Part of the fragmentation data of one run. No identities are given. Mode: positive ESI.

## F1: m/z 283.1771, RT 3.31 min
Product m/z | intensity [%]
--- | ---
107.916 | 11
126.036 | 25
130.041 | 17
152.081 | 60
153.103 | 16
155.040 | 19
166.110 | 13
170.055 | 13
212.088 | 15
226.044 | 26
237.186 | 79
238.155 | 19
239.026 | 20
240.980 | 11
255.080 | 29
264.068 | 35
265.102 | 100
266.018 | 18

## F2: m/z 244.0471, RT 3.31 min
Product m/z | intensity [%]
--- | ---
171.126 | 11
187.085 | 100
198.110 | 92
199.225 | 6

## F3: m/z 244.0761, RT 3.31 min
Product m/z | intensity [%]
--- | ---
171.105 | 12
198.111 | 100
199.065 | 14
226.118 | 4

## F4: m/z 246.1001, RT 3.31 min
Product m/z | intensity [%]
--- | ---
97.033 | 13
112.075 | 12
130.169 | 7
156.101 | 33
158.019 | 11
168.052 | 11
172.055 | 15
184.177 | 6
186.122 | 9
198.066 | 20
199.094 | 100
200.082 | 19
202.113 | 12
210.057 | 17
216.081 | 91
217.102 | 9
228.198 | 38
229.124 | 12

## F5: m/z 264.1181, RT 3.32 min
Product m/z | intensity [%]
--- | ---
120.015 | 9
132.074 | 4
160.095 | 10
235.115 | 100
236.063 | 11
246.177 | 22
247.158 | 7

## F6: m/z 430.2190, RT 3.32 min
Product m/z | intensity [%]
--- | ---
245.111 | 4
286.207 | 4
315.186 | 22
356.148 | 5
364.169 | 100
365.152 | 9
376.173 | 13
394.174 | 54
395.099 | 5
412.147 | 16
413.095 | 6

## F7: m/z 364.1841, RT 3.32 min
Product m/z | intensity [%]
--- | ---
221.174 | 14
249.115 | 100
250.096 | 14
251.086 | 64
252.097 | 9
296.187 | 10

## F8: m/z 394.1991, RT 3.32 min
Product m/z | intensity [%]
--- | ---
249.063 | 8
251.093 | 19
261.114 | 15
279.179 | 31
280.132 | 8
281.134 | 23
296.175 | 26
364.160 | 21
365.081 | 5
375.326 | 5
376.189 | 100
377.231 | 27

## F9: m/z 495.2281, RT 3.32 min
Product m/z | intensity [%]
--- | ---
155.057 | 13
212.157 | 65
213.111 | 7
227.084 | 9
248.028 | 6
251.177 | 34
252.130 | 5
269.180 | 74
270.143 | 10
284.093 | 15
374.160 | 7
381.176 | 9
382.212 | 100
383.183 | 20
392.173 | 27
459.205 | 15
477.194 | 23
478.116 | 5

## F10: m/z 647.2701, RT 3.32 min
Product m/z | intensity [%]
--- | ---
234.134 | 16
364.136 | 7
418.167 | 14
531.208 | 11
532.155 | 19
533.247 | 7
534.523 | 10
535.280 | 8
573.089 | 8
581.255 | 7
593.238 | 9
610.186 | 22
611.239 | 32
612.187 | 14
619.123 | 9
628.240 | 54
629.302 | 100
630.271 | 38

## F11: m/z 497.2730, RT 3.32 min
Product m/z | intensity [%]
--- | ---
155.101 | 9
212.136 | 36
213.171 | 36
251.160 | 32
252.136 | 25
269.128 | 55
270.145 | 52
284.142 | 12
285.140 | 10
382.208 | 32
383.221 | 100
384.260 | 25
392.226 | 6
393.156 | 23
394.111 | 7
460.246 | 10
478.245 | 14
479.174 | 6

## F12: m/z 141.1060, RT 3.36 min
Product m/z | intensity [%]
--- | ---
70.033 | 53
96.062 | 100
97.961 | 10
113.096 | 99
114.110 | 6
123.097 | 6
124.048 | 10

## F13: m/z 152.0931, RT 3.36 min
Product m/z | intensity [%]
--- | ---
110.081 | 7
123.140 | 9
124.080 | 34
133.074 | 13
134.015 | 100

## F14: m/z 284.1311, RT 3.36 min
Product m/z | intensity [%]
--- | ---
115.064 | 8
124.051 | 10
130.018 | 84
132.091 | 31
141.083 | 9
152.026 | 74
152.986 | 89
154.036 | 32
155.075 | 100
156.101 | 8
170.028 | 38
170.885 | 8
212.104 | 17
239.118 | 46
240.068 | 18
255.077 | 18
256.122 | 17
267.128 | 21

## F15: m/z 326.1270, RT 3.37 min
Product m/z | intensity [%]
--- | ---
130.070 | 9
138.068 | 23
155.007 | 5
195.127 | 14
197.158 | 68
198.012 | 10
237.125 | 5
256.057 | 5
266.107 | 6
282.053 | 5
283.139 | 100
284.120 | 86
285.064 | 8
298.141 | 50
299.138 | 25
307.097 | 6
308.146 | 14
309.128 | 11

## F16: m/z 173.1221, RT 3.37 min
Product m/z | intensity [%]
--- | ---
116.112 | 100
127.112 | 20
155.067 | 12

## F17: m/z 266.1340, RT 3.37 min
Product m/z | intensity [%]
--- | ---
105.070 | 24
122.144 | 4
134.170 | 43
146.104 | 6
164.092 | 4
188.135 | 4
238.148 | 8
248.157 | 100
249.139 | 11

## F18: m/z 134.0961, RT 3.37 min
Product m/z | intensity [%]
--- | ---
105.047 | 100
107.081 | 6
117.153 | 80
118.007 | 8

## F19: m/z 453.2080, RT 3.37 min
Product m/z | intensity [%]
--- | ---
283.133 | 6
351.181 | 7
354.113 | 32
355.178 | 7
356.270 | 4
382.311 | 6
408.221 | 19
425.216 | 100
426.203 | 15
434.231 | 7
435.219 | 98
436.192 | 19
437.081 | 6

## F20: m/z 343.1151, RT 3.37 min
Product m/z | intensity [%]
--- | ---
127.025 | 32
154.986 | 65
189.107 | 100
268.170 | 73
286.175 | 4
325.082 | 25

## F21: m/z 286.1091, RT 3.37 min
Product m/z | intensity [%]
--- | ---
116.039 | 14
143.171 | 8
154.970 | 5
171.069 | 38
173.125 | 9
189.121 | 71
211.083 | 100
211.982 | 11
257.195 | 7

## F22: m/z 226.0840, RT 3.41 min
Product m/z | intensity [%]
--- | ---
97.009 | 15
100.097 | 56
112.111 | 72
136.114 | 64
137.069 | 5
140.141 | 6
162.045 | 16
164.135 | 7
178.078 | 39
178.993 | 7
180.071 | 5
182.059 | 5
190.092 | 23
196.085 | 100
197.136 | 25
198.112 | 8
207.180 | 7
208.113 | 86

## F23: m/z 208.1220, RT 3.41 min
Product m/z | intensity [%]
--- | ---
81.020 | 10
83.963 | 5
100.114 | 23
109.037 | 44
110.096 | 33
112.132 | 22
124.034 | 59
126.057 | 10
140.177 | 12
152.034 | 23
162.030 | 10
162.942 | 4
164.089 | 100
165.141 | 9
180.135 | 30
190.015 | 20
190.926 | 7

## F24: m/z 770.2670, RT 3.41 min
Product m/z | intensity [%]
--- | ---
286.152 | 8
456.162 | 83
457.153 | 16
626.278 | 15
703.300 | 5
704.286 | 90
705.387 | 15
716.269 | 11
733.387 | 9
734.258 | 100
735.244 | 18
751.239 | 8
752.249 | 8

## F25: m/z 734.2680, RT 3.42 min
Product m/z | intensity [%]
--- | ---
286.120 | 23
287.101 | 4
456.184 | 100
457.162 | 16
546.160 | 6
716.275 | 26
717.282 | 9

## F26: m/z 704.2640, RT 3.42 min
Product m/z | intensity [%]
--- | ---
286.166 | 17
456.187 | 100
457.179 | 16

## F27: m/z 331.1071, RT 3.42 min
Product m/z | intensity [%]
--- | ---
233.090 | 12
259.117 | 7
267.174 | 14
274.222 | 7
283.096 | 100
284.068 | 31
285.116 | 32
286.113 | 19
287.243 | 6
288.165 | 9
295.097 | 9
301.120 | 87
302.072 | 22
303.080 | 24
304.178 | 25
312.190 | 26
313.115 | 93
314.097 | 45

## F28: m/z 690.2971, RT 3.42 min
Product m/z | intensity [%]
--- | ---
406.166 | 6
434.220 | 17
435.257 | 4
491.250 | 33
492.203 | 10
534.260 | 7
535.163 | 5
562.247 | 68
563.242 | 14
632.564 | 4
633.305 | 100
634.297 | 26
662.293 | 22
663.414 | 6
671.223 | 24
672.235 | 18
673.308 | 6

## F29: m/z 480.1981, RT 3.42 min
Product m/z | intensity [%]
--- | ---
155.042 | 6
213.167 | 40
214.069 | 7
268.062 | 20
270.142 | 21
365.152 | 14
366.160 | 5
377.103 | 8
383.132 | 100
384.160 | 27
393.106 | 16

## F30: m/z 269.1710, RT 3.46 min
Product m/z | intensity [%]
--- | ---
115.147 | 61
127.092 | 22
155.022 | 62
172.103 | 4
212.104 | 12
251.161 | 100
252.114 | 16

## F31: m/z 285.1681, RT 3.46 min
Product m/z | intensity [%]
--- | ---
115.050 | 100
116.048 | 8
171.028 | 10
172.166 | 7
189.069 | 10
268.183 | 15

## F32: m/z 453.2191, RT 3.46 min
Product m/z | intensity [%]
--- | ---
211.196 | 6
254.094 | 6
282.238 | 10
283.345 | 5
297.173 | 10
311.197 | 9
323.129 | 17
325.192 | 9
341.076 | 12
351.028 | 13
354.070 | 7
382.109 | 12
407.467 | 8
408.224 | 11
425.261 | 91
426.206 | 56
435.228 | 100
436.232 | 34

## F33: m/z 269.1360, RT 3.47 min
Product m/z | intensity [%]
--- | ---
115.155 | 36
127.142 | 23
155.144 | 54
212.027 | 6
251.074 | 100
252.119 | 18

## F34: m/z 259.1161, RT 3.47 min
Product m/z | intensity [%]
--- | ---
84.081 | 10
112.106 | 5
120.134 | 20
130.115 | 13
157.103 | 5
175.102 | 21
203.134 | 33
214.175 | 5
231.163 | 100

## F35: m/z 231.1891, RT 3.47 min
Product m/z | intensity [%]
--- | ---
84.051 | 21
85.080 | 4
112.106 | 51
120.131 | 45
130.058 | 13
175.135 | 6
186.197 | 100
187.181 | 15
203.180 | 35
213.229 | 8
214.185 | 27

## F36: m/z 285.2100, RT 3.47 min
Product m/z | intensity [%]
--- | ---
172.162 | 6
183.107 | 7
197.195 | 15
200.078 | 10
211.144 | 100
212.192 | 7
268.133 | 46
269.150 | 7

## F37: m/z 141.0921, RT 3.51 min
Product m/z | intensity [%]
--- | ---
70.027 | 56
85.941 | 6
96.095 | 85
98.112 | 6
113.083 | 100
123.117 | 6

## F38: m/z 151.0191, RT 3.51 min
Product m/z | intensity [%]
--- | ---
95.041 | 17
106.013 | 4
107.096 | 32
108.126 | 26
109.116 | 53
110.058 | 14
122.090 | 35
123.018 | 66
124.131 | 9
131.040 | 6
133.121 | 100
134.089 | 36

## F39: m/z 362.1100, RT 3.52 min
Product m/z | intensity [%]
--- | ---
220.149 | 52
222.169 | 15
234.146 | 100
235.138 | 18
236.083 | 32
265.101 | 31
279.065 | 17
302.104 | 16
314.096 | 16
315.086 | 14
316.197 | 13
317.209 | 16
318.190 | 13
333.105 | 13
335.066 | 13
343.108 | 66
344.098 | 87
345.118 | 40

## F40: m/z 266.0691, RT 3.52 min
Product m/z | intensity [%]
--- | ---
183.114 | 46
208.959 | 23
210.095 | 4
219.117 | 5
221.106 | 5
223.856 | 5
237.142 | 22
238.010 | 100
248.090 | 5
249.081 | 20

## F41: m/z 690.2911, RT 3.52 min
Product m/z | intensity [%]
--- | ---
406.227 | 6
434.229 | 19
435.231 | 4
491.247 | 34
492.239 | 10
534.254 | 9
562.240 | 59
563.298 | 15
633.282 | 100
634.278 | 27
635.217 | 4
662.300 | 20
663.226 | 8
671.305 | 10
672.255 | 12
673.280 | 6

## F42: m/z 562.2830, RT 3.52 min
Product m/z | intensity [%]
--- | ---
434.200 | 9
491.181 | 100
492.234 | 36
534.276 | 24
535.243 | 9

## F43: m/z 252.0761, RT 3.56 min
Product m/z | intensity [%]
--- | ---
136.085 | 26
162.105 | 43
163.116 | 4
188.050 | 9
192.091 | 18
206.055 | 49
207.032 | 6
234.080 | 100
235.039 | 14

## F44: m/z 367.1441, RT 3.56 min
Product m/z | intensity [%]
--- | ---
223.199 | 9
301.108 | 44
323.070 | 32
339.149 | 8
348.172 | 10
349.145 | 100

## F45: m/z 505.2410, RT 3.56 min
Product m/z | intensity [%]
--- | ---
220.103 | 6
238.167 | 10
268.166 | 8
420.228 | 44
421.191 | 9
448.172 | 100
449.168 | 29
450.129 | 7
477.269 | 35
478.230 | 9
486.176 | 5
487.095 | 10

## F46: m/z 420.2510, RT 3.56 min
Product m/z | intensity [%]
--- | ---
153.091 | 5
183.178 | 85
184.099 | 6
208.166 | 9
210.086 | 10
220.153 | 15
236.017 | 6
238.127 | 90
239.198 | 12
307.169 | 19
335.145 | 89
336.202 | 15
392.216 | 100
393.195 | 33
403.209 | 6

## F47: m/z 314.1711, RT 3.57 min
Product m/z | intensity [%]
--- | ---
211.143 | 10
217.127 | 100
218.053 | 12

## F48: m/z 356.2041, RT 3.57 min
Product m/z | intensity [%]
--- | ---
257.111 | 29
311.148 | 11
328.162 | 100
329.098 | 9
338.183 | 9

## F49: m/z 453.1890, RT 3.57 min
Product m/z | intensity [%]
--- | ---
340.145 | 7
341.298 | 7
354.085 | 8
383.232 | 16
384.352 | 8
388.186 | 10
390.079 | 12
404.148 | 15
408.248 | 33
409.158 | 11
410.185 | 7
418.095 | 9
423.975 | 13
425.168 | 33
426.261 | 12
434.174 | 45
435.242 | 84
436.157 | 100

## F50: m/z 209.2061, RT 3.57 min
Product m/z | intensity [%]
--- | ---
70.024 | 6
84.113 | 4
112.101 | 9
125.090 | 100
126.080 | 7
153.095 | 21
181.151 | 56
182.147 | 8

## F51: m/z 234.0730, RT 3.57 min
Product m/z | intensity [%]
--- | ---
132.036 | 7
136.055 | 56
137.000 | 7
149.048 | 8
159.118 | 8
162.022 | 25
188.159 | 26
189.044 | 14
190.009 | 9
191.004 | 31
192.015 | 100
192.960 | 7
203.997 | 8
205.058 | 29
206.151 | 40
207.099 | 19
216.054 | 42
216.967 | 13

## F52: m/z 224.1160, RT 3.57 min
Product m/z | intensity [%]
--- | ---
69.969 | 100
84.118 | 13
105.912 | 4
127.135 | 20
141.040 | 5
166.021 | 4
176.964 | 8
179.033 | 15
195.087 | 4
196.157 | 11
206.164 | 4
207.112 | 9

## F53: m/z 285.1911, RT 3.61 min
Product m/z | intensity [%]
--- | ---
183.193 | 14
200.113 | 7
211.183 | 100
212.136 | 8
267.191 | 5
268.087 | 18

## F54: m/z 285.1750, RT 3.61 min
Product m/z | intensity [%]
--- | ---
86.001 | 4
115.967 | 45
154.968 | 12
171.090 | 100
172.085 | 27
173.200 | 13
189.073 | 36
211.117 | 9
226.934 | 7
238.285 | 6
240.023 | 5
256.164 | 9
257.107 | 11
267.080 | 5
268.087 | 81
269.005 | 25

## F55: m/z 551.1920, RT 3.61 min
Product m/z | intensity [%]
--- | ---
267.213 | 25
361.191 | 20
378.142 | 14
407.061 | 14
436.233 | 38
436.967 | 17
438.186 | 16
477.156 | 14
483.246 | 16
515.087 | 20
521.195 | 18
521.995 | 40
523.321 | 29
532.238 | 88
533.211 | 100
534.100 | 66
534.998 | 16
541.875 | 28

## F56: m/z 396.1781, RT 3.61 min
Product m/z | intensity [%]
--- | ---
254.070 | 15
268.085 | 8
297.133 | 10
299.118 | 7
309.271 | 6
325.063 | 13
351.032 | 4
368.268 | 100
369.218 | 13
377.106 | 7
378.101 | 61
379.121 | 5

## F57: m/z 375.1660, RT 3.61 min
Product m/z | intensity [%]
--- | ---
205.172 | 12
228.090 | 31
262.014 | 48
263.025 | 5
283.183 | 11
290.014 | 6
311.214 | 30
346.118 | 11
347.146 | 100
348.191 | 6
357.160 | 5
358.163 | 22

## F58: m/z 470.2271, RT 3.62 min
Product m/z | intensity [%]
--- | ---
358.170 | 5
404.128 | 22
405.204 | 10
422.177 | 6
434.202 | 13
435.189 | 17
452.207 | 100
453.200 | 41
454.181 | 5

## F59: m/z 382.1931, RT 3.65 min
Product m/z | intensity [%]
--- | ---
173.043 | 12
210.103 | 9
211.006 | 9
236.107 | 18
254.014 | 12
267.091 | 26
272.145 | 9
316.177 | 11
336.187 | 9
337.160 | 19
338.194 | 12
339.124 | 12
353.181 | 12
354.194 | 88
355.196 | 23
363.092 | 34
364.165 | 100
365.136 | 47

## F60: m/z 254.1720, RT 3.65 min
Product m/z | intensity [%]
--- | ---
72.019 | 6
155.072 | 24
208.195 | 13
226.141 | 100
227.057 | 8
236.150 | 5

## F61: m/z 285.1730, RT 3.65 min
Product m/z | intensity [%]
--- | ---
86.081 | 7
143.172 | 57
183.201 | 21
189.102 | 4
200.043 | 53
211.120 | 100
267.141 | 12
268.183 | 22

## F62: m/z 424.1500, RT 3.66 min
Product m/z | intensity [%]
--- | ---
280.152 | 10
309.120 | 7
358.074 | 19
364.238 | 5
378.150 | 5
380.134 | 4
388.136 | 13
389.075 | 5
395.035 | 5
396.169 | 12
397.126 | 7
406.107 | 100
407.101 | 44

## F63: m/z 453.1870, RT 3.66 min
Product m/z | intensity [%]
--- | ---
254.064 | 7
297.178 | 5
311.175 | 12
325.226 | 7
351.186 | 7
382.125 | 21
383.071 | 10
408.285 | 13
424.257 | 8
425.241 | 57
426.237 | 14
434.176 | 17
435.244 | 100
436.204 | 31

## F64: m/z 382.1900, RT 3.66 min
Product m/z | intensity [%]
--- | ---
172.189 | 4
226.197 | 6
254.089 | 7
286.124 | 5
309.218 | 5
336.162 | 9
337.173 | 13
354.161 | 100
355.190 | 27
364.151 | 91
365.073 | 22

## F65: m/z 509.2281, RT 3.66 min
Product m/z | intensity [%]
--- | ---
311.206 | 12
339.112 | 19
364.944 | 18
393.104 | 13
396.128 | 27
428.361 | 13
435.263 | 20
445.185 | 13
446.165 | 13
462.085 | 14
465.282 | 15
466.109 | 26
473.204 | 16
481.246 | 85
482.225 | 31
490.184 | 70
491.144 | 100
492.208 | 74

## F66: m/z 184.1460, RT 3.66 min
Product m/z | intensity [%]
--- | ---
112.114 | 30
140.078 | 100
142.090 | 76
156.042 | 16
166.070 | 7

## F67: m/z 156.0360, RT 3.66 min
Product m/z | intensity [%]
--- | ---
74.004 | 26
84.115 | 20
88.043 | 31
96.004 | 19
98.037 | 63
98.997 | 32
100.092 | 65
108.907 | 21
110.062 | 46
112.097 | 38
117.072 | 16
123.968 | 29
126.032 | 54
127.020 | 74
127.933 | 28
137.135 | 29
138.089 | 100
151.903 | 18

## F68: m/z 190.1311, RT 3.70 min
Product m/z | intensity [%]
--- | ---
120.030 | 6
147.070 | 12
162.091 | 9
172.105 | 100
173.079 | 13

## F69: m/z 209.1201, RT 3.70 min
Product m/z | intensity [%]
--- | ---
69.946 | 18
84.097 | 29
112.090 | 6
125.123 | 100
126.040 | 4
153.051 | 16
155.961 | 10
180.142 | 6
181.104 | 57
191.243 | 7
192.103 | 7

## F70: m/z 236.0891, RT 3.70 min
Product m/z | intensity [%]
--- | ---
149.050 | 22
162.054 | 36
176.109 | 34
189.141 | 92
190.103 | 100
191.156 | 40
192.177 | 55
193.086 | 44
194.037 | 48
194.940 | 26
201.138 | 32
206.018 | 28
207.135 | 78
208.100 | 60
209.167 | 27
217.089 | 34
218.106 | 80
219.111 | 49

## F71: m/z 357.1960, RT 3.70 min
Product m/z | intensity [%]
--- | ---
309.145 | 100
310.081 | 7
311.204 | 6
321.116 | 7
338.202 | 7
339.171 | 76
340.075 | 12

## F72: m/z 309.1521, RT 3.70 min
Product m/z | intensity [%]
--- | ---
150.095 | 85
151.028 | 7
164.094 | 18
196.127 | 11
210.114 | 79
211.038 | 10
263.175 | 100
264.081 | 22
291.234 | 10

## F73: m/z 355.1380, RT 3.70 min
Product m/z | intensity [%]
--- | ---
210.111 | 5
211.217 | 6
242.070 | 8
256.012 | 56
256.962 | 12
289.109 | 8
307.237 | 100
308.140 | 12
309.216 | 44
310.278 | 6
312.006 | 6
319.196 | 15
325.045 | 16
327.131 | 9
328.178 | 6
337.179 | 88
338.208 | 31
339.027 | 7

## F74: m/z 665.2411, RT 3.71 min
Product m/z | intensity [%]
--- | ---
286.189 | 16
325.111 | 6
362.287 | 4
380.191 | 8
381.086 | 5
383.182 | 100
384.147 | 21
440.270 | 26
479.098 | 5
550.214 | 51
551.280 | 12
608.289 | 6
629.235 | 4
647.293 | 7

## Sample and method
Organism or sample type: Trichophyton erinacei
Instrument: Orbitrap Fusion
Extract: HP-20 resin, acetone eluate
Strain: IMI 101051
Material: culture broth extract
Medium: Sabouraud dextrose broth
Study: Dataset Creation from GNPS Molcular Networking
